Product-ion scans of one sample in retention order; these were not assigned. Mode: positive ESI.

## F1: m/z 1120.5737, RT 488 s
86.100		666
94.893		666
104.060		666
218.167		666
244.098		666
319.218		666
357.153		666
359.044		666
470.251		999
1060.966		999

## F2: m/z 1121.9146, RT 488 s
48.977		43
86.100		43
104.053		43
319.205		85
955.540		64
1012.542		85
1095.497		64
1119.372		85
1119.569		64
1121.912		999

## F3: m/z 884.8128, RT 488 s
55.057		666
72.088		666
88.038		666
104.057		666
120.085		666
188.122		666
244.102		666
325.163		666
450.265		666
709.366		999

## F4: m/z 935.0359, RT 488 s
70.065		666
72.082		666
86.102		666
104.052		999
120.087		999
136.080		999
171.864		666
184.083		666
244.098		999
319.208		999

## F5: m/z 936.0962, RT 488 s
72.082		500
84.045		500
104.052		500
120.085		749
187.075		500
229.091		500
244.106		999
246.117		500
319.213		500
357.156		749

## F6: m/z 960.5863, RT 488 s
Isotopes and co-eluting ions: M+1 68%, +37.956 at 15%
229.125		32
236.791		32
250.987		32
297.885		32
298.720		32
333.126		32
470.239		64
480.232		64
709.366		96
960.582		999

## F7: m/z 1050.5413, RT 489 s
72.082		400
86.099		400
104.057		400
319.205		400
357.145		400
470.260		400
709.381		400
919.128		400
946.833		400
960.586		999

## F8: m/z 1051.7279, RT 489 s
72.083		500
319.208		999
450.277		500
470.242		500
581.314		500
962.840		500
970.889		500
972.304		500
972.514		500
979.319		500

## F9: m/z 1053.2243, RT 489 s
86.096		999
242.156		666
319.203		666
530.349		666
709.366		666
995.132		666
1009.472		666
1012.537		666
1026.623		666
1050.486		999

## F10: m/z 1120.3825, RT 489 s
450.257		999
952.497		999
980.221		999
1047.237		999
1051.995		999
1052.304		999
1053.239		999
1053.426		999
1053.819		999
1060.787		999

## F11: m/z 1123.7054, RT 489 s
184.075		999
199.127		399
678.954		399
745.874		399
915.213		399
1003.092		399
1105.464		399
1120.373		600
1120.585		600
1121.719		600

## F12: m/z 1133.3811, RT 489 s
184.081		999
407.189		666
459.678		666
484.783		666
497.292		666
500.808		666
647.637		666
855.129		666
1097.154		666
1116.374		666

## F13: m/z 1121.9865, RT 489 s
184.084		379
218.153		379
319.215		999
470.245		482
1026.029		620
1060.788		482
1118.577		620
1119.654		482
1119.974		620
1120.110		620

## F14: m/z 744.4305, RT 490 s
70.068		29
129.106		20
136.065		93
232.093		57
410.053		25
490.004		24
508.011		180
604.051		250
622.065		66
744.435		999

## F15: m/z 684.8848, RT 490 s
148.064		215
635.357		269
635.552		191
652.166		161
655.576		661
655.771		999
655.972		760
656.177		254
661.382		215
661.570		207

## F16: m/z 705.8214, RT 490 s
86.100		298
102.056		79
129.104		178
569.277		129
655.979		111
675.896		193
700.330		59
703.539		116
703.689		199
705.823		999

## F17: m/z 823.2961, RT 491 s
70.064		19
705.972		49
706.110		125
706.260		19
755.350		19
774.054		23
788.253		35
788.466		23
820.606		19
823.293		999

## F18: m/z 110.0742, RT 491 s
43.042		114
44.055		114
50.910		114
54.035		114
56.053		455
66.037		455
81.046		227
82.055		999
83.064		569
93.054		227

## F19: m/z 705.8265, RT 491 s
56.051		269
70.064		269
86.097		999
102.059		269
106.054		269
114.058		269
129.110		404
443.696		404
569.280		404
705.826		673

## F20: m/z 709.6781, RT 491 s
60.046		254
106.052		999
655.580		630
655.771		762
655.979		607
658.170		324
661.379		362
661.574		283
707.392		351
707.534		381

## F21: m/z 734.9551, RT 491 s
106.052		648
217.083		262
635.152		349
635.354		262
635.552		262
655.573		436
655.778		999
655.976		750
661.379		262
707.403		436

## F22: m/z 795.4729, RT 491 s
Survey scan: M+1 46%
70.064		219
176.087		110
293.294		219
407.249		329
601.353		438
655.972		219
661.353		219
707.672		219
776.504		219
795.467		999

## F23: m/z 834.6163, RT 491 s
229.040		66
231.223		66
241.905		66
254.215		66
709.820		132
795.490		132
807.778		132
810.464		132
810.612		197
834.607		999

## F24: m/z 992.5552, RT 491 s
84.043		88
305.191		88
329.014		88
834.298		131
834.452		553
834.611		513
834.781		826
834.944		131
835.122		131
992.562		999

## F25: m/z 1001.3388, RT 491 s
86.097		35
200.766		35
254.273		35
297.189		35
992.567		52
992.735		52
992.952		52
993.133		398
993.359		428
1001.331		999

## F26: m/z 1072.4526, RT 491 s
53.054		162
135.070		162
185.104		162
187.125		162
870.382		405
1001.135		999
1001.344		405
1001.557		405
1054.448		494
1072.460		324

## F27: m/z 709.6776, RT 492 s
60.045		313
106.054		999
635.154		215
655.586		439
655.773		711
655.979		559
661.172		290
661.374		422
707.256		359
707.391		522

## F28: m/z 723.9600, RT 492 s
106.055		661
655.575		292
655.781		699
655.971		999
656.176		366
656.371		292
661.176		292
661.374		366
661.573		366
707.395		292

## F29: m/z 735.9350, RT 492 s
70.068		999
86.098		267
157.102		200
185.094		267
217.087		334
330.180		200
564.097		200
593.332		200
610.128		334
610.374		334

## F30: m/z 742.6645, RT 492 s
70.064		400
86.100		400
211.203		400
337.976		400
607.697		400
610.138		400
610.385		400
625.673		400
724.916		400
742.664		999

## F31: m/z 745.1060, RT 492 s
233.094		84
438.266		84
604.037		126
605.067		126
623.060		126
671.012		84
708.864		84
742.419		126
742.672		84
745.098		999

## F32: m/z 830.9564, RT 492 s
179.834		154
188.925		154
605.080		308
706.251		308
744.772		308
745.102		617
745.440		308
828.138		308
828.446		308
830.956		999

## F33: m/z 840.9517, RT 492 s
821.656		189
821.882		189
830.790		189
830.952		283
831.130		189
831.458		686
831.616		999
835.113		189
838.109		472
840.947		283

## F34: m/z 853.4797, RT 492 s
70.068		243
86.098		744
223.112		243
823.974		365
838.109		487
838.292		365
840.951		999
841.114		608
841.302		365
841.453		365

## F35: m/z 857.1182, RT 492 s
821.861		86
823.651		86
823.970		86
825.415		86
827.787		215
827.964		461
828.122		999
828.284		725
828.446		129
841.110		86

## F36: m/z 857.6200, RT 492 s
204.087		39
466.312		39
533.015		39
653.149		39
827.791		59
827.952		384
828.118		771
828.292		999
828.462		347
828.644		78

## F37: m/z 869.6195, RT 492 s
204.101		115
484.770		115
808.964		115
827.969		230
828.130		793
828.296		999
828.466		287
828.644		172
828.794		115
865.127		230

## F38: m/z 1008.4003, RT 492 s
86.100		248
129.038		165
325.123		999
487.186		940
556.443		165
649.243		647
811.312		248
825.738		165
827.952		248
828.130		248

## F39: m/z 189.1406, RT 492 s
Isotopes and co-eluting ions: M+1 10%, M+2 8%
57.046		57
60.059		57
70.066		409
71.052		57
84.085		999
85.069		86
86.100		57
106.906		143
116.074		86
144.118		225

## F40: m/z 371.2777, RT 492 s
53.964		200
70.065		400
72.079		200
84.081		400
95.904		200
101.063		400
129.058		999
139.043		400
197.170		999
371.281		999

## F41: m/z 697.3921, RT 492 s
44.054		999
70.068		999
148.064		999
151.072		500
155.083		500
163.806		500
185.096		999
187.150		500
489.870		999
581.859		999

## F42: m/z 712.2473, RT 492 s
60.048		400
84.083		400
86.101		400
102.057		400
106.051		999
129.104		600
130.051		400
266.016		400
636.384		400
639.156		400

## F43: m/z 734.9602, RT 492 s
60.048		500
70.065		500
86.100		749
102.057		500
106.052		749
638.755		500
655.575		500
655.770		500
655.971		999
661.374		749

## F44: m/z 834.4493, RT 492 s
109.074		43
355.081		43
638.751		43
661.168		43
661.566		43
707.107		43
707.544		43
785.371		43
830.952		64
834.439		999

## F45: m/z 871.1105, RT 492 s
72.084		119
205.092		119
222.112		119
828.304		179
828.446		179
834.289		999
834.451		299
834.626		239
834.792		239
834.955		179

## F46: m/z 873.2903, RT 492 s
828.122		999
828.308		999
828.466		666
828.964		666
831.616		666
834.293		666
834.468		666
834.606		666
838.288		666
838.459		666

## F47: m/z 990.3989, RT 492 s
325.133		599
487.183		799
563.200		400
564.278		400
811.316		400
828.142		400
828.292		400
828.458		400
831.794		400
873.476		999

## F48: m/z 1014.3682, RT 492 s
156.801		333
159.122		333
163.070		666
204.091		999
366.154		999
828.454		666
852.336		999
994.532		666
994.745		666
995.148		666

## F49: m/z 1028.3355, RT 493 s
204.093		134
284.833		134
432.100		134
993.154		267
993.349		856
993.558		999
993.753		334
1005.550		200
1014.375		334
1028.330		334

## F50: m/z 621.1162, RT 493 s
60.045		643
70.068		380
84.045		480
86.098		277
101.076		168
102.060		678
106.051		999
129.109		753
187.079		181
217.093		190

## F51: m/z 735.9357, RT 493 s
70.066		999
86.101		276
169.135		276
217.095		276
330.180		276
564.358		460
610.121		460
610.371		734
610.624		276
655.986		276

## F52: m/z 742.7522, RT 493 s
70.069		999
72.080		666
106.052		666
157.095		999
226.126		666
413.063		666
564.094		666
610.124		999
610.367		999
742.752		999

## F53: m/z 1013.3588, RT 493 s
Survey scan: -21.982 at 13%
123.123		46
371.005		46
742.105		46
742.679		46
993.557		202
993.752		93
993.952		93
994.164		46
994.364		46
1013.350		999

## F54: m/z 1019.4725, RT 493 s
161.898		98
172.161		49
583.307		98
921.690		98
993.544		147
993.748		245
993.956		196
994.151		98
1013.381		320
1019.470		999

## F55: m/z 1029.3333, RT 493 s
549.559		400
990.375		400
990.782		400
993.557		400
993.757		400
993.943		799
994.173		999
994.546		400
1009.560		400
1019.551		599

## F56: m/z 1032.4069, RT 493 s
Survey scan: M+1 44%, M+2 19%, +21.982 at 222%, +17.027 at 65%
204.097		407
222.104		610
325.120		638
384.162		588
546.223		286
708.284		376
852.344		295
870.356		534
1014.406		502
1032.394		999

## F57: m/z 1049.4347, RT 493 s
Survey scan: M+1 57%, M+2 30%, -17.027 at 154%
222.104		507
325.125		323
384.173		314
546.230		235
690.272		334
708.288		215
852.336		241
870.356		566
1014.406		402
1032.412		999

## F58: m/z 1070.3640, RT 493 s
147.115		123
204.097		123
460.199		123
520.436		123
525.856		123
585.971		123
649.104		123
690.261		123
1032.417		359
1070.374		999

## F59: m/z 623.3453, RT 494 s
62.087		333
70.065		666
71.062		333
101.074		666
102.060		999
106.051		666
108.027		333
108.921		333
112.136		333
216.144		666

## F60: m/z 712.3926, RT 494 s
70.065		400
84.047		599
106.054		999
107.056		400
217.087		400
492.412		400
614.179		400
617.736		400
659.381		400
661.360		400

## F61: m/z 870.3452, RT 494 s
186.078		400
204.087		999
222.106		999
366.154		400
384.170		400
494.147		400
546.214		400
659.171		599
708.299		599
827.952		599

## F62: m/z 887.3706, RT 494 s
90.877		400
204.095		599
222.104		999
330.182		400
384.156		400
828.134		599
828.462		599
838.129		599
852.323		799
870.343		799

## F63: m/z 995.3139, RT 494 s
184.084		106
204.085		106
320.741		106
342.783		106
458.903		106
887.320		266
887.513		814
887.710		999
887.919		160
995.321		938

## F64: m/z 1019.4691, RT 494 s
88.891		500
184.080		749
204.099		500
282.806		500
598.121		500
646.928		500
994.749		749
995.073		749
995.312		999
995.570		749

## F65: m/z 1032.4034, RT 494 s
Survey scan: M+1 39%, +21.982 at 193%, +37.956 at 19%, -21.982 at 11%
204.093		667
222.104		999
366.151		246
384.159		485
546.230		192
708.299		178
852.323		286
870.339		410
1014.393		360
1032.412		859

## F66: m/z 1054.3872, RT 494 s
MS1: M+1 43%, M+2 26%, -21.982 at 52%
76.036		8
210.879		8
212.156		8
272.136		8
347.110		8
384.148		8
852.319		12
1032.367		12
1051.109		12
1054.379		999

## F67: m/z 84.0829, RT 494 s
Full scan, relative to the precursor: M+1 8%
41.039		122
42.036		366
43.000		122
55.057		122
56.050		999
65.043		122
67.060		122
68.051		122
74.032		122
84.084		366

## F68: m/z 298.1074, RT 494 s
61.011		400
71.005		200
79.919		200
136.067		599
136.933		999
166.100		599
193.116		799
239.123		799
248.746		400
262.935		400

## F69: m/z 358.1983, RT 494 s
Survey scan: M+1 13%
86.100		96
125.003		65
175.126		63
184.081		999

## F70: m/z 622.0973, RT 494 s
60.048		541
70.065		876
84.084		999
86.097		272
102.056		684
106.052		986
129.105		876
130.109		464
184.088		272
226.124		272

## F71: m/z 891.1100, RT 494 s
48.011		666
86.101		666
204.087		666
239.091		666
318.033		666
337.214		666
355.216		666
426.184		666
451.847		666
891.122		999

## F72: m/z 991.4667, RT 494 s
223.247		666
254.827		666
272.320		666
291.979		666
325.123		999
403.485		666
455.157		666
457.941		666
487.186		666
837.955		666

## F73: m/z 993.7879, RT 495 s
84.083		799
129.105		799
620.324		599
826.720		599
972.513		599
972.737		799
990.490		599
990.676		999
990.862		999
991.065		599

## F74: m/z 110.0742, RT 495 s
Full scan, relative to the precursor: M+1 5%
41.029		47
43.042		95
54.038		95
56.051		999
66.037		189
69.045		95
81.046		435
82.055		604
83.060		573
93.047		584

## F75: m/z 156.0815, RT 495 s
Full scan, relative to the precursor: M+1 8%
56.051		139
68.051		52
81.046		81
82.055		199
83.063		673
84.081		51
93.047		413
95.063		103
110.074		999

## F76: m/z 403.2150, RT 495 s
81.046		82
82.058		179
83.063		481
93.046		245
95.063		82
110.074		999
258.192		410
305.031		110
332.139		205
357.232		137

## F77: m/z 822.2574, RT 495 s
70.065		105
163.190		70
225.780		70
235.797		70
403.231		70
445.088		70
570.826		70
575.287		70
803.453		70
822.269		999

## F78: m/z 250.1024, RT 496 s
72.081		150
84.081		250
87.035		150
97.029		999
101.062		200
112.025		250
136.067		642
140.016		200
168.108		200
186.123		250

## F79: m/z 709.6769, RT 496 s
106.052		999
635.346		259
655.565		557
655.777		909
655.972		711
661.172		310
661.375		358
707.249		454
707.395		427
707.526		321

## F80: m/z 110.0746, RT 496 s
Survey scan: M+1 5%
40.985		104
42.041		104
46.941		104
56.052		712
66.037		417
67.041		208
81.046		312
82.054		417
83.064		999
93.050		520

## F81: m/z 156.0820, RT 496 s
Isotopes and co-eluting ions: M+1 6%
56.050		101
68.051		32
81.047		76
82.055		177
83.063		662
93.047		360
95.063		77
110.074		999

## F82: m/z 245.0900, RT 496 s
54.037		37
56.050		74
68.053		37
81.045		55
82.051		92
83.061		283
93.046		135
95.064		55
110.074		999
139.062		55

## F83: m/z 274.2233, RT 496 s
44.959		333
74.060		666
84.084		666
93.085		333
98.082		333
101.139		333
102.063		333
107.090		666
200.137		999
257.199		666

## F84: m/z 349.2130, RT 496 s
70.066		346
97.034		173
98.034		173
119.088		173
120.048		173
136.062		999
137.067		805
147.084		558
171.080		173
199.049		173

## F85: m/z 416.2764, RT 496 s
46.068		666
71.086		666
84.083		666
85.103		666
137.065		666
147.115		666
188.830		666
267.042		666
401.238		666
416.274		999

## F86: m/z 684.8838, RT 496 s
70.066		999
127.011		666
148.061		333
152.023		333
195.846		333
244.128		666
342.029		666
429.111		999
442.250		666
655.968		666

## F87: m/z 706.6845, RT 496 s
84.083		749
86.099		999
114.063		500
244.139		500
569.280		500
635.343		500
638.556		500
655.579		500
655.979		500
685.043		500

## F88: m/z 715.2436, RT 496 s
60.043		999
70.066		999
102.059		999
204.091		999
467.564		999
541.753		999
655.554		999
655.770		999
685.039		999
706.543		999

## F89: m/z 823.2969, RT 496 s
634.330		500
706.401		500
706.681		500
706.823		500
715.247		500
715.669		500
774.441		500
817.103		500
817.279		500
823.293		999

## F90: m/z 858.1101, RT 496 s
601.070		666
705.598		666
715.526		666
715.687		666
823.297		666
823.466		999
823.624		999
823.805		999
823.954		666
828.641		666

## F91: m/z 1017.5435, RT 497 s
184.088		666
200.012		666
499.840		666
690.106		666
823.462		666
828.620		666
843.019		666
855.461		666
997.300		666
998.148		999

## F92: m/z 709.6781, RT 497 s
106.052		999
655.572		648
655.770		757
655.979		634
656.177		230
661.371		380
661.577		278
707.242		254
707.388		367
707.534		209

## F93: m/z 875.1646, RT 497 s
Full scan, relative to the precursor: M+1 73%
70.065		49
106.052		109
184.081		49
217.085		49
655.958		65
810.456		65
810.616		65
810.784		65
831.439		65
875.164		999

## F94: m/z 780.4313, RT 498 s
70.066		127
86.102		84
97.083		84
157.120		84
184.079		84
198.129		84
204.093		127
243.121		84
286.898		84
780.436		999

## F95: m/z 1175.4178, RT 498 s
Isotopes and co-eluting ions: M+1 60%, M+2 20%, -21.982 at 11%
129.952		5
147.118		5
169.110		5
229.080		5
261.788		5
278.801		5
296.146		5
780.338		8
1055.375		10
1175.417		999

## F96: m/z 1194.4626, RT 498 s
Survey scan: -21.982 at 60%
204.091		195
222.108		326
325.120		161
384.165		161
487.174		161
870.348		198
1032.436		280
1175.407		493
1176.458		469
1194.468		999

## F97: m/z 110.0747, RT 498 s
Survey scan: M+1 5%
44.962		113
49.059		113
54.037		226
56.053		999
66.036		564
81.051		451
82.055		451
83.061		843
93.050		451
110.074		226

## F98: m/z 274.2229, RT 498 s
40.004		333
56.054		666
83.061		666
84.085		999
99.060		666
112.111		999
144.105		666
170.006		666
220.922		666
274.223		666

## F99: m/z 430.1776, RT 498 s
70.068		666
71.089		333
74.042		333
95.884		333
136.070		999
137.068		333
138.059		333
168.974		333
169.128		333
184.083		333

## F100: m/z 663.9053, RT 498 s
70.066		125
86.104		63
136.068		579
232.091		377
282.190		63
428.055		999
430.183		63
444.102		63
524.085		768
542.093		296

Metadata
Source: Homo sapiens
Mass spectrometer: ABI Sciex 6600 TripleTOF
Study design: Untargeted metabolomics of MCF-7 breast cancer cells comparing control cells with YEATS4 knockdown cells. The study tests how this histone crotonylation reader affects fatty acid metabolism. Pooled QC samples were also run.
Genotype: YEATS8 knockdown
Material: breast cancer cells
Strain: MCF-7
Sample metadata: sample source: MCF-7 cell; chromatography: Reversed phase; ACQUITY UPLC BEH Amide (100 x 2.1mm,1.7um)
Dataset: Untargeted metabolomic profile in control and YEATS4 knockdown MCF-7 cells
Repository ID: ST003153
